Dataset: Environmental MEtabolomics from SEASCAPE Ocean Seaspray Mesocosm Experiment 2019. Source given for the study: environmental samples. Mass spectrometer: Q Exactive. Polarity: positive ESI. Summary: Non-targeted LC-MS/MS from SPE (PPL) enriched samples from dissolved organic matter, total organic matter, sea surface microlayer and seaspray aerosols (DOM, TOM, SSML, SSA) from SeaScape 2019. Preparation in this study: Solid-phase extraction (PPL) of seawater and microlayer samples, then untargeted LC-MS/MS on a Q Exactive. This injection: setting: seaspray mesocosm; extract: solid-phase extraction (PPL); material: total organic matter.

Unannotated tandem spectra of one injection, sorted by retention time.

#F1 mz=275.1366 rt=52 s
peaks = [(230.0789,100),(203.0922,6),(217.1046,4),(243.1136,4)]

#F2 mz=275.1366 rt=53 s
peaks = [(230.0789,100),(217.1050,6),(203.0918,6)]

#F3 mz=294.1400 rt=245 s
peaks = [(162.1026,100),(262.1068,7),(294.1437,7),(276.1210,3)]

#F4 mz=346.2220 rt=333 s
peaks = [(102.0549,100),(346.2254,81),(120.0656,48),(328.2122,40),(147.1169,9),(175.0869,8),(233.0920,7),(60.0443,7),(133.1015,6),(245.1540,6),(310.2018,5),(119.0855,5),(105.0699,5),(107.0856,5)]

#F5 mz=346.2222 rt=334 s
peaks = [(102.0548,100),(346.2249,82),(120.0655,50),(328.2123,40),(233.0924,10),(175.0866,10),(147.1168,8),(310.2017,7),(60.0442,6),(133.1013,6),(245.1539,6),(329.2154,5),(93.0697,5),(284.2225,5)]

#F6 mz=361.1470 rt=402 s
peaks = [(361.1491,100),(289.1620,13),(315.1778,5),(301.1177,1),(287.1017,1),(147.0754,1),(303.1421,1),(303.1780,1),(241.0999,1),(102.0550,1),(315.1324,1),(343.1273,1)]

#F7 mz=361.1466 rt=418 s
peaks = [(361.1472,100),(315.1784,3),(180.1019,1),(302.1505,1)]

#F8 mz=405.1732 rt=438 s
peaks = [(405.1705,100),(333.1878,16),(347.1713,3),(347.2087,2),(327.0969,1),(345.2231,1),(373.1022,1),(345.1055,1),(334.1955,1),(123.0798,1),(377.1480,1),(299.1034,1),(154.0865,1),(122.0716,1)]

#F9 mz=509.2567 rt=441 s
peaks = [(509.2728,100),(509.1968,11),(509.1628,5),(509.3494,3)]

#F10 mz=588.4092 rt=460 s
peaks = [(122.0711,100)]

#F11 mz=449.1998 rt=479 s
peaks = [(122.0716,100),(391.2315,96),(123.0795,80),(93.0701,68)]

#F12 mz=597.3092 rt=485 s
peaks = [(122.0713,100)]

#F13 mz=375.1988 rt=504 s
peaks = [(375.2022,100),(347.1312,6),(315.1789,2),(289.1254,1),(348.1354,1),(322.3109,1),(301.1194,1),(344.2224,1),(315.1330,1)]

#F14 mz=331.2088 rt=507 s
peaks = [(331.2096,100),(229.1827,1)]

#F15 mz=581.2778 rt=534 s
peaks = [(271.1073,100),(122.0712,99),(123.0791,47),(124.0869,45)]

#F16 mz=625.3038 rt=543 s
peaks = [(122.0712,100)]

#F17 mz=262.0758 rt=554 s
peaks = [(262.0762,100),(234.0813,57),(235.0842,4)]

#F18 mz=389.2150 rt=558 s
peaks = [(389.2192,100),(331.2090,14),(273.1683,1),(135.0804,1),(332.2141,1),(328.1938,1),(298.0513,1),(215.1256,1),(346.1576,1)]

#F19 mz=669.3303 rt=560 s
peaks = [(122.0715,100),(184.0728,36)]

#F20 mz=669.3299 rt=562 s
peaks = [(122.0715,100)]

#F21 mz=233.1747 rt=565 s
peaks = [(159.1169,100),(173.0964,99),(187.1116,82),(159.0807,75),(145.1014,74),(173.1329,73),(215.1054,70),(191.1071,62),(205.1190,45),(205.1028,44),(215.1428,41),(218.1104,40),(131.0856,38),(187.1485,38)]

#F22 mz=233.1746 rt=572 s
peaks = [(173.0958,100),(159.1163,86),(187.1115,85),(215.1049,77),(145.1012,75),(173.1326,67),(159.0801,64),(215.1425,58),(218.1099,52),(173.0596,51),(187.1470,49),(205.1207,46),(191.1062,46),(131.0854,45)]

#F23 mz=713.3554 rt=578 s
peaks = [(122.0710,100)]

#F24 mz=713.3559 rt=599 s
peaks = [(122.0714,100)]

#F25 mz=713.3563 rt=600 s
peaks = [(122.0714,100)]

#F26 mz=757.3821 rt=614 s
peaks = [(122.0716,100)]

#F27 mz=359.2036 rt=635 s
peaks = [(359.2038,100),(359.1682,14),(358.1919,5),(358.2740,2)]

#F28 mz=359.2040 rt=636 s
peaks = [(359.2039,100),(285.1241,1)]

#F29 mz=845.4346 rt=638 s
peaks = [(122.0714,100)]

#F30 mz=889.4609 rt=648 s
peaks = [(122.0712,100)]

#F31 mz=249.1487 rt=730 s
peaks = [(249.1468,100),(231.1378,40),(137.0596,35),(151.0753,29),(189.0909,27),(189.1272,21),(217.1221,11),(161.0961,10),(121.1011,10),(107.0854,8),(203.1430,7),(203.1059,7),(123.0440,7),(175.1118,7)]

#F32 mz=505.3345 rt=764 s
peaks = [(505.3351,100),(184.0725,1)]

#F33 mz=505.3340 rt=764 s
peaks = [(505.3352,100),(505.2753,14),(505.2045,4),(505.2421,4)]

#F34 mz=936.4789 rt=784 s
peaks = [(166.0864,100),(167.0901,9),(310.1292,9),(296.1127,6),(472.1810,6)]

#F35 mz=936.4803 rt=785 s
peaks = [(166.0865,100),(167.0898,8),(310.1287,8),(472.1826,7),(296.1136,6)]

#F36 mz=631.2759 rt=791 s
peaks = [(587.3073,100),(527.2662,20),(537.2490,20),(569.2945,19),(543.3130,14),(587.2141,13),(588.3113,12),(511.2709,11),(500.2431,8),(483.2778,7),(538.2706,4),(528.2819,4)]

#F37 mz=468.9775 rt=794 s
peaks = [(468.9780,100),(174.0676,48),(169.0132,23),(175.0754,17),(186.0162,9),(326.9508,5),(300.9719,4),(324.0649,3),(341.0682,2),(327.0522,2)]

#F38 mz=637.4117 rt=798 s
peaks = [(184.0741,100),(122.0720,96)]

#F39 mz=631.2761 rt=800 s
peaks = [(587.3076,100),(588.3108,87),(527.2673,25),(537.2657,23),(569.2955,21),(538.2698,20),(543.3135,18),(528.2697,17),(570.2976,17),(544.3156,16),(587.2142,12),(511.2706,11),(588.2159,10),(512.2750,10)]

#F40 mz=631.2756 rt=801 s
peaks = [(588.3095,100),(587.3051,85),(527.2661,24),(570.2795,21),(528.2709,21),(538.2531,21),(537.2499,19),(543.2969,17),(569.2933,16),(544.2988,14),(588.2149,10),(512.2762,10),(511.2724,10),(587.2128,10)]

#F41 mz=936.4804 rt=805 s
peaks = [(166.0862,100),(167.0898,9),(310.1281,7),(472.1812,6),(296.1123,5)]

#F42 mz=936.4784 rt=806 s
peaks = [(166.0862,100),(167.0897,9),(310.1285,7),(296.1124,4),(472.1810,4)]

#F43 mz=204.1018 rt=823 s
peaks = [(204.1035,100),(159.0805,22),(187.0755,18),(91.0541,17),(131.0856,10),(105.0333,8),(113.0471,7),(120.0808,6),(176.1060,4),(143.0854,3),(186.0908,3),(112.0395,2),(189.0698,2),(148.0394,2)]

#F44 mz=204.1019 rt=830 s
peaks = [(204.1035,100),(159.0804,23),(187.0752,19),(91.0540,18),(176.0528,18),(131.0854,12),(105.0332,9),(120.0807,8),(113.0469,6),(186.0906,4),(176.1057,4),(143.0855,3),(112.0388,2),(189.0700,2)]

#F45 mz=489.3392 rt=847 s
peaks = [(489.3393,100),(417.2456,7),(184.0732,5),(373.0889,4),(257.0784,2),(418.2489,1),(185.0771,1),(235.0959,1),(305.1575,1),(391.1749,1),(149.0231,1),(374.0922,1),(275.0882,1)]

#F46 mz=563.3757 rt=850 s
peaks = [(122.0710,100)]

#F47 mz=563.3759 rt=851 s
peaks = [(563.3972,100),(563.3115,15),(563.2689,6)]

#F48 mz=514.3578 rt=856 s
peaks = [(131.0701,100),(73.0645,65),(59.0488,4),(145.0861,3)]

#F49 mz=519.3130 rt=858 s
peaks = [(221.1532,100),(447.2925,52),(403.1717,49)]

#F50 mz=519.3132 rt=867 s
peaks = [(403.1749,100),(305.0996,56),(184.0739,25),(171.1173,24),(301.0934,24),(105.0703,23),(149.0242,21),(121.0657,21),(157.0847,21)]

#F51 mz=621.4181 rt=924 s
peaks = [(184.0724,100),(149.0228,73)]

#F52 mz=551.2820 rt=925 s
peaks = [(155.0315,100),(199.0586,87),(391.2441,65),(184.0739,58),(183.0628,56),(271.1142,56),(131.0855,55),(105.0697,52),(79.0539,51),(119.0850,50),(117.0699,50),(91.0539,48),(409.1817,48),(183.1003,46)]

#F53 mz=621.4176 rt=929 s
peaks = [(184.0730,100),(104.1069,53)]

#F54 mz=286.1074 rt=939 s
peaks = [(286.1041,100),(268.0970,57),(258.0767,8)]

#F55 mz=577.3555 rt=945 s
peaks = [(104.1069,100)]

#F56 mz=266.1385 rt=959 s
peaks = [(224.0920,100),(196.0606,45)]

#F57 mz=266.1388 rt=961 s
peaks = [(224.0918,100),(196.0605,46)]

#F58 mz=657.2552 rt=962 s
peaks = [(525.2288,100),(539.2294,90),(511.2341,67),(570.2664,34),(526.2313,25),(512.2381,23),(597.2572,21),(540.2493,21),(535.2508,13),(495.2398,11),(536.2582,11),(571.2704,10),(553.2634,10),(537.2316,9)]

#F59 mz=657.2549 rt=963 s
peaks = [(525.2298,100),(539.2463,87),(511.2339,67),(570.2678,36),(540.2510,29),(526.2335,27),(512.2537,24),(597.2582,21),(535.2511,14),(536.2578,13),(495.2395,13),(553.2631,12),(571.2714,11),(525.1511,11)]

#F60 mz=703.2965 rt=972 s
peaks = [(267.1129,100),(254.1050,23),(285.1235,23),(339.0977,17),(299.1389,16),(284.1157,12),(241.1340,9),(353.1128,8),(413.1354,6),(212.1070,5),(99.0439,4),(239.1199,4),(340.1066,3)]

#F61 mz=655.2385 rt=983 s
peaks = [(508.2476,100),(537.2133,44),(509.2355,20),(534.2261,19),(568.2318,19),(507.2398,17),(493.2231,13),(533.2175,12),(523.2358,12),(595.2381,11),(524.2394,9),(535.2421,8),(477.2291,8),(538.2164,8)]

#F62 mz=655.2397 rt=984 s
peaks = [(508.2476,100),(537.2130,46),(509.2621,22),(534.2257,22),(568.2491,19),(507.2383,15),(523.2338,14),(533.2183,12),(524.2404,12),(493.2230,11),(538.2169,11),(595.2386,10),(510.2221,9),(535.2379,9)]

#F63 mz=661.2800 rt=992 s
peaks = [(574.2863,100),(601.2753,52),(501.2412,41),(529.2712,41),(539.2547,35),(487.2228,34),(573.2624,31),(557.2664,31),(502.2484,29),(500.2385,25),(513.2382,25),(486.2216,20),(583.2442,18),(405.2017,16)]

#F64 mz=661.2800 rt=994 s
peaks = [(574.2862,100),(601.2755,60),(501.2401,44),(573.2625,43),(539.2552,40),(529.2716,38),(487.2250,33),(502.2464,32),(557.2808,32),(513.2519,26),(543.2549,18),(583.2617,18),(528.2396,17),(500.2375,17)]

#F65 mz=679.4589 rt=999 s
peaks = [(184.0733,100),(151.0755,41)]

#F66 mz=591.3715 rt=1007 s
peaks = [(591.3936,100),(591.2994,14),(591.2537,5),(591.4883,4)]

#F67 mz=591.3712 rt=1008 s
peaks = [(255.0496,100)]

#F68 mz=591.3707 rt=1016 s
peaks = [(591.3925,100),(591.2985,13),(591.2539,6),(591.4883,4)]

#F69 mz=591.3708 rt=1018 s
peaks = [(591.3953,100),(591.3000,14),(591.2558,6),(591.4892,4)]

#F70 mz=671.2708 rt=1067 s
peaks = [(554.2652,100),(553.2620,85),(526.2717,73),(525.2654,68),(585.2855,36),(584.2821,26),(536.2402,23),(482.2666,22),(612.2764,18),(555.2685,15),(568.2656,15),(540.2720,14),(481.2635,13),(567.2789,13)]

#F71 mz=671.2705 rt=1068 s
peaks = [(553.2634,100),(525.2721,76),(554.2666,43),(584.2843,35),(526.2761,34),(482.2674,26),(481.2610,19),(611.2747,18),(585.2875,17),(535.2510,17),(536.2573,16),(567.2802,15),(540.2738,14),(509.2689,14)]

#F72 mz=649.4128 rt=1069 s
peaks = [(184.0734,100),(104.1073,40)]

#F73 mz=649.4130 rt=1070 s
peaks = [(184.0737,100),(104.1065,46)]

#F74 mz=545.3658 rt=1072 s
peaks = [(184.0734,100),(545.3662,89),(104.1083,35),(86.0976,9),(185.0769,8),(124.9998,7),(503.3193,4)]

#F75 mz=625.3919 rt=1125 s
peaks = [(184.0735,100),(133.1014,74),(121.1012,71),(151.0751,61),(163.1113,61),(221.1538,59),(105.0699,57),(157.1008,55),(173.1322,54),(274.1669,53),(109.1012,50),(119.0854,50),(165.0905,50),(145.1010,49)]

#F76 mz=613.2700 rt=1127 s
peaks = [(569.2978,100),(539.2628,95),(540.2560,91),(568.3036,77),(570.2971,40),(466.2318,40),(567.2808,39),(538.2550,30),(496.2595,29),(495.2770,27),(553.2631,25),(467.2209,24),(566.2837,21),(541.2578,20)]

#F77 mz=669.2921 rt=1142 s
peaks = [(609.2933,100),(610.2969,45),(581.2951,27),(609.1940,12),(582.2811,11),(611.2991,9),(595.2753,9),(523.2324,8),(596.2788,6),(609.1486,5),(610.1970,5),(654.2969,5),(607.2932,5),(535.2496,5)]

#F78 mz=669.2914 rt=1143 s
peaks = [(609.2913,100),(595.2738,66),(610.2949,45),(596.2589,32),(567.2601,25),(581.2798,25),(184.0734,17),(104.1067,13),(523.2355,12),(609.1934,12),(568.2623,12),(582.2831,10),(654.2947,9),(535.2321,9)]

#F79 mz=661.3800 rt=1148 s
peaks = [(173.1327,100),(157.1011,96),(171.1169,89),(119.0855,83),(104.1068,71),(121.1012,68),(145.1015,62),(109.1009,57),(185.1320,56),(201.0905,48),(197.1323,48),(151.0747,45),(209.1318,45),(390.2580,44)]

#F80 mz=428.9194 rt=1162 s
peaks = [(210.0079,100),(428.9197,51),(212.0047,24),(248.0235,14),(392.9432,13),(261.0316,9),(211.0151,5),(144.9186,4),(250.0203,4),(142.9217,4),(249.0316,4),(390.9462,3),(247.0159,3),(235.0152,3)]

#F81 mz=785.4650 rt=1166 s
peaks = [(184.0731,100),(104.1065,46),(199.0934,35),(271.1512,31),(447.2239,30),(271.1148,29),(315.1409,29),(359.1698,29)]

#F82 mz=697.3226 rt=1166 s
peaks = [(624.3193,100),(625.3232,44),(184.0736,40),(638.3368,39),(623.3112,30),(551.2828,30),(610.3029,21),(639.3403,21),(565.3007,21),(537.2676,19),(566.3038,12),(172.8248,11),(104.1071,11),(552.2828,10)]

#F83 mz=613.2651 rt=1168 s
peaks = [(537.2673,100),(569.2963,63),(538.2709,37),(506.2458,26),(570.2990,22),(537.1854,11),(507.2488,10),(477.2310,9),(486.2270,8),(569.2064,8),(509.2567,7),(585.2933,7),(526.2384,7),(541.2827,6)]

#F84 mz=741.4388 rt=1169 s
peaks = [(184.0733,100),(199.0566,31),(271.1537,26),(315.1428,22),(227.0879,20),(104.1065,19),(271.1149,19),(199.0941,19),(287.1474,18),(403.1982,17),(491.2577,17),(86.0958,16),(625.3392,16),(185.0772,16)]

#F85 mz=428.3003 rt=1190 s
peaks = [(117.0543,100)]

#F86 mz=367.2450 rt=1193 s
peaks = [(367.2455,100),(201.0734,2)]

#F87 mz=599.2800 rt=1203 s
peaks = [(555.2870,100),(505.2504,23),(511.2970,22),(537.2767,21),(479.2712,9),(554.2845,8),(553.2771,7),(555.2164,7),(453.2189,5),(555.1788,5),(468.2440,4),(526.2447,4),(478.2712,3),(509.2826,3)]

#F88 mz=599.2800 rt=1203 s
peaks = [(555.2866,100),(505.2500,23),(511.2967,22),(537.2771,21),(479.2708,10),(555.2172,9),(554.3000,9),(553.2802,8),(509.2856,5),(468.2420,4),(453.2193,4),(526.2483,4),(510.2918,4),(504.2464,4)]

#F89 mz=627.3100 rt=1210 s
peaks = [(554.2793,100),(583.3375,87),(467.2351,42),(553.2740,38),(581.3041,31),(510.2893,27),(567.2909,17),(466.2326,15),(552.2867,15),(423.2449,13),(509.2840,11),(583.2436,8),(422.2481,8),(465.2350,8)]

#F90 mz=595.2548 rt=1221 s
peaks = [(551.2852,100),(501.2433,44),(552.2877,39),(507.2911,39),(533.2725,29),(502.2472,17),(503.2241,16),(475.2500,15),(577.2668,15),(478.2360,14),(508.2936,14),(551.1995,13),(534.2762,11),(504.2270,8)]

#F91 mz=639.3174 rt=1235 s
peaks = [(566.3082,100),(465.2284,79),(595.3512,76),(565.2996,51),(522.3152,28),(421.2387,25),(593.3350,19),(579.3179,18),(551.2839,18),(567.3139,16),(115.0860,13),(595.2555,11),(552.2784,11),(479.2578,10)]
